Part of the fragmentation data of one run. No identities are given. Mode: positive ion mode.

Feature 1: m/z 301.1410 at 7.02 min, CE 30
strong (>30%): 301.1412
weak (<5%): 220.0365

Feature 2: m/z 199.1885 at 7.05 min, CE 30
strong (>30%): 199.1886
weak (<5%): 82.9448 80.9478 74.0964

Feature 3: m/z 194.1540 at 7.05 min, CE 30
strong (>30%): 194.1538
weak (<5%): 135.0439 104.0710 98.0601

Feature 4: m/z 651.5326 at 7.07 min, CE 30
strong (>30%): 651.5315
weak (<5%): 518.1523 468.6678 281.0295 218.9811 162.8757 95.0059 71.0729

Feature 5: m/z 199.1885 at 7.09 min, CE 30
strong (>30%): 199.1886
weak (<5%): 100.0755 80.9477 74.0964

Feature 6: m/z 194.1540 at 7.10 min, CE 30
strong (>30%): 194.1538
weak (<5%): 135.0439 104.0706 98.0601

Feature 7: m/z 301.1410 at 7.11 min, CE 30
strong (>30%): 301.1411
weak (<5%): 220.0268

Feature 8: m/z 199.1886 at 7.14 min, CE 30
strong (>30%): 199.1886
weak (<5%): 100.0759 82.9449 80.9477 74.0964

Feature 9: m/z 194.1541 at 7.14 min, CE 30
strong (>30%): 194.1538
weak (<5%): 135.0439 104.0704 98.0602

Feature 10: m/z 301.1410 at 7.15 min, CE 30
strong (>30%): 301.1411
weak (<5%): 220.0341

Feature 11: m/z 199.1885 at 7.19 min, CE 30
strong (>30%): 199.1885
weak (<5%): 100.0755 74.0965

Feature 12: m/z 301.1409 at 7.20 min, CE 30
strong (>30%): 301.1413
weak (<5%): 218.9675

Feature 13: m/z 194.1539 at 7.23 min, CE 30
strong (>30%): 194.1538
weak (<5%): 135.0439 104.0704 98.0599

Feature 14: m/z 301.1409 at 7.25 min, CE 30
strong (>30%): 301.1413

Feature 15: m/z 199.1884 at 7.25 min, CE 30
strong (>30%): 199.1886
weak (<5%): 100.0757 83.0855 74.0964

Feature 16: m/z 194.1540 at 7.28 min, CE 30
strong (>30%): 194.1537
weak (<5%): 135.0438 104.0705 98.0598

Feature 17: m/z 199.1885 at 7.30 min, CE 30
strong (>30%): 199.1886
weak (<5%): 100.0758 80.9478 74.0964

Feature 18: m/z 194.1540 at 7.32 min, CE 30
strong (>30%): 194.1537
weak (<5%): 135.0440 98.0600

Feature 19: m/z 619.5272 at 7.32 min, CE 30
strong (>30%): 619.5262
weak (<5%): 154.8742

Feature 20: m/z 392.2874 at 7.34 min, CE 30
strong (>30%): 150.0266 149.0233
medium (5-30%): 168.0371 167.0338 71.0856
weak (<5%): 72.0890

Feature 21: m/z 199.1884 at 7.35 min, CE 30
strong (>30%): 199.1885
weak (<5%): 100.0755 83.0854 74.0963

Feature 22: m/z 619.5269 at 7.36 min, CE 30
strong (>30%): 619.5264
weak (<5%): 154.8740

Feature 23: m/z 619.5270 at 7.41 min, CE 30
strong (>30%): 619.5264
weak (<5%): 154.8738

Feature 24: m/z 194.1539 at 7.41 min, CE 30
strong (>30%): 194.1537
weak (<5%): 135.0439 104.0705 98.0601

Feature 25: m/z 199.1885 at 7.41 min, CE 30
strong (>30%): 199.1886
weak (<5%): 100.0754 74.0965

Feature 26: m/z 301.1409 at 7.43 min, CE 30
strong (>30%): 301.1414
weak (<5%): 214.7551

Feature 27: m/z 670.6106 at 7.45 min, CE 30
strong (>30%): 670.6102
weak (<5%): 670.8814 670.8190 670.3405

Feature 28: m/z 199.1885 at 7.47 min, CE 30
strong (>30%): 199.1885
weak (<5%): 100.0757 74.0963

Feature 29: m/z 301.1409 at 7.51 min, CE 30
strong (>30%): 301.1413
weak (<5%): 75.2819

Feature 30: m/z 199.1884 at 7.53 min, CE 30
strong (>30%): 199.1885
weak (<5%): 100.0755 82.9449 80.9478 74.0963

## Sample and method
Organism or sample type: Homo sapiens
Instrument: Thermo Q Exactive HF hybrid Orbitrap
Treatment: fatty acid supplementation
Method: reversed phase C18, positive mode
Material: iPSC-derived cardiomyocytes
Mass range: lowmz
Genotype: HADHA mutant
Time: 12 days
Dataset: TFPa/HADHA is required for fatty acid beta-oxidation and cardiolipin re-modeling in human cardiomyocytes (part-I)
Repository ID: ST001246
